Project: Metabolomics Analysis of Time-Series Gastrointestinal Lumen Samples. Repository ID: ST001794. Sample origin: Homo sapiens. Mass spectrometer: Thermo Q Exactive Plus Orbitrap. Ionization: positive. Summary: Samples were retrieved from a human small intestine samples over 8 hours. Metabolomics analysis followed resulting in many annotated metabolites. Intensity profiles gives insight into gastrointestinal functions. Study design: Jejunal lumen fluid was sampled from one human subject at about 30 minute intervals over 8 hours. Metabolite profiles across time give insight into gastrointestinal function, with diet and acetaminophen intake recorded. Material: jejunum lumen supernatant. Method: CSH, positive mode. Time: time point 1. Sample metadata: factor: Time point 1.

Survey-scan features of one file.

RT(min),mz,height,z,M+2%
9.06,155.1548,9.3e4,-,-
9.06,359.3284,9.3e4,-,-
9.07,215.1514,8.7e4,-,-
9.08,214.1131,1.9e5,-,-
9.08,196.1598,1.4e5,-,-
9.08,214.0641,1.4e5,-,-
9.08,160.0320,9.9e4,-,-
9.08,140.9973,1.0e5,-,-
9.08,256.0473,9.1e4,-,-
9.11,197.1682,8.6e4,-,-
9.11,230.1414,7.4e4,-,-
9.12,167.1549,1.4e5,-,-
9.12,304.2623,1.7e5,-,-
9.12,744.8540,1.5e5,-,-
9.12,181.1705,1.3e5,-,-
9.13,339.3464,9.6e4,-,-
9.14,159.0271,1.1e5,-,-
9.14,196.1219,8.7e4,-,-
9.15,478.8454,1.5e5,-,-
9.15,378.2993,1.3e5,-,-
9.15,629.4779,1.2e5,-,-
9.15,268.2279,1.1e5,-,-
9.17,186.0452,7.3e4,-,-
9.18,228.2335,9.3e4,-,-
9.18,401.3751,8.6e4,-,-
9.18,218.1523,1.1e5,-,-
9.18,534.4535,9.7e4,-,-
9.19,214.1130,1.2e5,-,-
9.19,227.9561,9.7e4,-,-
9.19,197.1682,9.2e4,-,-
9.19,198.9575,8.5e4,-,-
9.20,178.1345,1.4e5,-,-
9.20,140.9976,1.1e5,-,-
9.20,682.8075,8.7e4,-,-
9.20,158.0648,8.0e4,-,-
9.21,196.2198,1.0e5,-,-
9.21,196.1605,2.1e5,-,-
9.21,214.9532,7.5e4,-,-
9.22,157.9924,1.0e5,-,-
9.22,199.1813,9.4e4,-,-
9.22,152.1440,8.7e4,-,-
9.24,336.2311,9.3e4,-,-
9.24,232.1151,1.2e5,-,-
9.24,198.2371,9.8e4,-,-
9.24,776.8134,8.1e4,-,-
9.25,199.1836,8.9e4,-,-
9.26,215.1058,1.2e5,-,-
9.26,145.0178,9.9e4,-,-
9.27,130.1619,1.6e5,-,-
9.28,157.9906,9.2e4,-,-
9.29,626.3505,1.8e5,-,-
9.29,214.1215,1.4e5,-,-
9.29,449.1556,1.1e5,-,-
9.29,158.0635,8.7e4,-,-
9.30,228.1970,9.4e4,-,-
9.30,214.1441,3.9e5,-,-
9.31,415.2127,1.2e5,-,-
9.32,214.1094,3.2e5,-,-
9.32,532.8596,8.5e4,-,-
9.33,158.0197,1.2e5,-,-
9.33,399.3958,9.3e4,-,-
9.33,252.2329,8.6e4,-,-
9.33,160.0316,8.4e4,-,-
9.34,225.1968,1.9e5,-,-
9.34,197.1682,1.1e5,-,-
9.37,412.8547,1.2e5,-,-
9.38,342.8700,1.2e5,-,-
9.38,256.0472,8.4e4,-,-
9.38,152.9477,8.2e4,-,-
9.38,260.0946,8.1e4,-,-
9.39,158.0355,1.3e5,-,-
9.40,344.8671,9.3e4,-,-
9.40,350.2314,9.0e4,-,-
9.40,142.0043,3.8e5,-,-
9.40,237.0767,1.8e5,-,-
9.41,805.5523,1.3e5,-,-
9.41,456.8578,9.0e4,-,-
9.42,214.0713,4.0e5,-,-
9.43,257.1691,1.0e5,-,-
9.43,177.0221,9.2e4,-,-
9.43,301.1487,7.2e4,-,-
9.44,214.1442,4.3e5,-,-
9.44,214.0612,1.3e5,-,-
9.45,702.8659,1.2e5,-,-
9.46,227.9561,1.1e5,-,-
9.46,462.8750,1.2e5,-,-
9.47,214.9574,2.0e5,-,-
9.47,186.0550,7.6e4,-,-
9.48,378.2991,1.5e5,-,-
9.48,278.2491,9.2e4,-,-
9.49,692.8373,1.5e5,-,-
9.49,490.8717,1.3e5,-,-
9.49,312.2544,1.1e5,-,-
9.49,196.1222,8.7e4,-,-
9.49,196.2208,1.0e5,-,-
9.50,214.0675,1.4e5,-,-
9.50,682.8086,9.3e4,-,-
9.51,854.8296,9.2e4,-,-
9.52,198.9574,1.1e5,-,-
9.52,694.5405,9.2e4,-,-
